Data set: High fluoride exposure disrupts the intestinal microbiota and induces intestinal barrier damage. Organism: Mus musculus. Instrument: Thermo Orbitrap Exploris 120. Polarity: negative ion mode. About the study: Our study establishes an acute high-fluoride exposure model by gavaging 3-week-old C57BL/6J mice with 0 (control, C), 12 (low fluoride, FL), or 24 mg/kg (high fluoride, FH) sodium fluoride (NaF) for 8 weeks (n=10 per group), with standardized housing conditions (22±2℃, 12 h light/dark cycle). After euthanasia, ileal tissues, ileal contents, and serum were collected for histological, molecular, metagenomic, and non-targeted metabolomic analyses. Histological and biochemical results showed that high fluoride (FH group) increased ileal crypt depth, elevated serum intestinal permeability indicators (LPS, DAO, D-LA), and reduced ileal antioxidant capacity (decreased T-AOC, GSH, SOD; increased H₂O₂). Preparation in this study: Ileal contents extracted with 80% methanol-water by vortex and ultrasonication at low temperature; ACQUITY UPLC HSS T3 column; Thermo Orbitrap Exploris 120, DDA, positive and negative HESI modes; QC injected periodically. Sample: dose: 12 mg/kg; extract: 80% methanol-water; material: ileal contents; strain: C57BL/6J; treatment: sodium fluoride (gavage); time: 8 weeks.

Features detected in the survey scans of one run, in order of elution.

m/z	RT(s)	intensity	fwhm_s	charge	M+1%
321.2064	288	4.4e5	3	-	-
433.2587	288	2.4e6	2	1	27
435.2747	288	1.5e6	3	1	30
112.9853	288	9.5e5	11	-	-
467.3001	288	7.1e5	4	1	35
255.1597	288	4.1e5	2	-	-
519.3309	288	4.0e5	3	-	-
485.2905	288	1.3e6	6	1	40
192.9284	288	5.9e5	10	-	-
253.1440	288	4.6e5	3	-	-
985.4998	288	4.6e5	2	1	63
309.2065	288	3.8e5	3	-	-
608.4238	288	3.5e5	10	-	-
288.6189	289	2.4e6	11	-	-
449.2897	289	3.5e5	2	-	-
525.2518	289	1.8e6	6	-	-
926.6347	289	3.7e5	4	1	63
132.8999	289	3.4e5	10	-	-
495.2954	289	2.8e6	2	1	34
618.2729	289	1.7e6	3	1	46
243.1596	289	1.6e6	2	1	16
285.2066	289	7.0e5	4	-	-
533.3121	290	2.1e6	3	1	26
651.4105	290	8.2e5	3	1	37
289.1205	290	8.0e5	10	-	-
459.1141	290	6.3e5	5	-	-
895.5909	290	3.8e5	3	1	50
383.2214	290	3.7e5	2	-	-
265.1439	290	3.2e5	1	-	-
305.6257	290	4.5e5	11	-	-
893.5746	290	3.9e5	3	1	56
615.2256	290	2.0e6	3	1	50
561.3060	290	1.3e6	3	1	35
538.3197	290	2.4e6	3	1	32
501.2863	290	2.0e6	3	1	33
217.8534	290	1.2e6	12	-	-
607.4205	290	8.1e5	11	-	-
921.5715	290	6.9e5	2	1	62
638.2455	290	4.3e5	2	1	46
193.0866	291	1.5e6	3	1	14
547.3266	291	1.4e6	3	1	30
478.2626	291	4.8e5	4	-	-
467.3123	291	4.0e5	3	-	-
479.3185	291	3.7e5	6	-	-
391.2843	291	1.9e6	2	1	26
491.2098	291	1.3e6	2	1	26
907.5940	291	9.0e5	3	1	67
601.2462	291	7.8e5	3	1	47
893.6179	291	3.9e5	2	1	64
539.2154	291	3.9e5	3	-	-
478.3167	291	3.6e5	2	-	-
958.6034	291	9.3e5	3	1	68
588.3093	291	4.9e5	2	1	48
801.4265	291	4.0e5	2	1	39
944.6263	291	3.9e5	2	1	60
427.2608	291	3.4e5	2	-	-
652.2570	292	2.8e6	3	1	48
435.2742	292	1.8e6	2	1	28
607.3483	292	4.8e5	3	-	-
361.1964	292	4.4e5	6	-	-
218.8521	292	4.0e5	10	-	-
199.8507	292	3.9e5	10	-	-
511.2724	292	3.6e5	11	-	-
136.8913	292	1.9e6	11	-	-
237.1127	292	1.1e6	4	-	-
506.3480	292	9.6e5	2	1	32
311.2221	292	6.0e5	5	-	-
255.1597	292	5.4e5	2	-	-
494.2941	292	3.9e5	3	-	-
376.2960	292	3.6e5	2	-	-
221.0851	292	1.1e6	4	-	-
473.2513	292	1.0e6	7	1	27
465.3208	292	7.5e5	2	1	29
316.7784	292	5.0e5	7	-	-
423.2741	292	4.8e5	1	-	-
765.4604	292	4.4e5	2	1	69
383.2064	292	3.8e5	2	-	-
605.1135	292	3.3e5	3	1	44
624.2236	292	3.3e5	8	-	-
534.2823	292	3.3e5	3	-	-
505.1888	293	2.5e6	2	1	29
468.2591	293	2.3e6	1	1	28
527.2673	293	2.1e6	3	1	35
197.8075	293	2.0e6	10	-	-
195.8105	293	1.5e6	10	-	-
877.5112	293	1.2e6	2	1	55
135.8945	293	7.2e5	11	-	-
521.2051	293	5.3e5	2	-	-
234.8194	293	4.7e5	10	-	-
871.5770	293	4.4e5	2	1	78
293.1783	293	3.6e5	4	-	-
471.3102	293	2.7e6	1	1	29
475.2663	293	1.7e6	1	1	21
960.6179	293	1.2e6	1	-	-
555.2104	293	1.2e6	1	-	-
849.5261	293	8.8e5	1	1	50
517.3160	293	7.1e5	1	1	44
557.2058	293	5.5e5	1	-	-
353.2321	293	4.8e5	2	-	-
241.7929	293	3.5e5	1	-	-
879.5966	293	1.6e6	2	1	60
607.1291	293	1.1e6	1	1	55
909.6092	293	9.3e5	4	1	62
923.5845	293	8.2e5	2	-	-
392.1818	293	5.0e5	1	-	-
937.5629	293	3.5e5	1	-	-
311.1853	293	7.4e5	1	-	-
767.4764	294	2.2e6	5	-	-
873.5909	294	2.0e6	2	1	30
933.4985	294	1.9e6	4	1	47
500.7592	294	1.8e6	2	2	60
453.3379	294	1.3e6	4	-	-
101.8205	294	6.2e5	2	-	-
97.7261	294	3.9e5	1	-	-
453.2507	294	2.4e6	4	-	-
935.5539	294	8.8e5	5	-	-
528.2221	294	5.4e5	1	-	-
99.9256	294	4.6e5	2	-	-
98.9389	294	1.6e6	6	-	-
203.8876	294	7.9e5	3	-	-
814.9461	294	7.7e5	2	-	-
203.8941	295	2.2e6	3	-	-
523.2205	295	1.4e6	4	-	-
90.3951	295	1.2e6	3	-	-
204.1448	295	1.1e6	3	-	-
116.9207	295	9.9e5	5	-	-
204.1390	295	7.5e5	3	-	-
90.9536	295	1.5e6	2	-	-
505.2100	295	1.4e6	4	-	-
818.6262	295	8.3e5	2	-	-
768.4774	295	8.1e5	5	-	-
878.5639	295	6.3e5	3	-	-
705.4038	295	1.3e6	4	-	-
916.4933	295	1.2e6	4	-	-
893.5748	295	1.1e6	4	-	-
102.9317	295	1.2e6	3	-	-
239.0591	295	8.5e5	3	-	-
361.1832	295	7.6e5	6	-	-
101.8206	295	6.0e5	1	-	-
113.9260	295	4.5e5	3	-	-
410.2877	296	1.7e6	4	-	-
471.2777	296	1.4e6	4	-	-
895.5914	296	1.2e6	4	-	-
704.9025	296	1.8e6	4	-	-
505.1882	296	6.4e5	3	-	-
510.2081	296	5.0e5	1	-	-
554.3152	296	2.3e6	13	1	36
915.4890	296	1.9e6	4	-	-
423.1839	296	1.0e6	6	-	-
917.4929	296	9.7e5	2	-	-
113.3223	296	9.6e5	4	-	-
117.0190	296	8.0e5	32	-	-
811.5332	296	7.4e5	1	-	-
503.2568	296	4.6e5	2	-	-
483.2944	296	4.4e5	2	-	-
937.5650	297	5.7e5	3	-	-
495.2955	297	5.6e5	2	-	-
129.0191	297	5.1e5	53	-	-
207.9938	297	4.7e5	17	-	-
607.1292	297	1.9e6	2	1	40
465.3215	297	9.8e5	3	-	-
536.2980	297	9.7e5	2	-	-
449.2538	297	7.4e5	2	-	-
556.3297	297	6.1e5	3	-	-
932.5839	297	6.0e5	2	-	-
461.3109	297	4.6e5	2	-	-
723.5396	297	4.3e5	1	-	-
357.1732	297	4.0e5	2	-	-
475.2665	297	1.8e6	2	1	22
217.8535	297	1.5e6	21	-	-
487.3054	297	1.2e6	3	1	41
555.2100	297	1.1e6	2	-	-
469.2255	297	6.5e5	4	-	-
177.0918	297	3.3e5	2	-	-
315.2534	297	2.7e6	3	1	25
693.2832	297	1.8e6	2	1	53
797.5560	297	1.6e6	3	1	59
88.8421	297	8.2e5	2	-	-
469.2953	297	6.9e5	2	-	-
441.2404	297	4.3e5	4	-	-
901.5035	297	3.9e5	2	-	-
128.0350	297	3.5e5	52	-	-
629.3352	298	8.6e5	2	1	36
985.6502	298	7.1e5	2	1	76
289.1204	298	6.4e5	7	-	-
781.5599	298	4.9e5	1	1	67
427.1419	298	4.2e5	2	-	-
87.0643	298	4.2e5	1	-	-
796.5338	298	3.5e5	40	-	-
316.6320	298	3.3e5	11	-	-
863.5328	298	2.3e6	3	1	59
499.3058	298	1.6e6	3	1	30
607.4205	298	6.9e5	13	-	-
835.5442	298	3.3e5	2	1	54
427.2609	298	1.7e6	2	1	32
539.2153	298	1.2e6	3	1	33
591.1349	298	1.2e6	2	1	41
492.7624	298	7.7e5	3	2	70
819.5524	298	7.5e5	2	1	53
214.8589	298	7.4e5	23	-	-
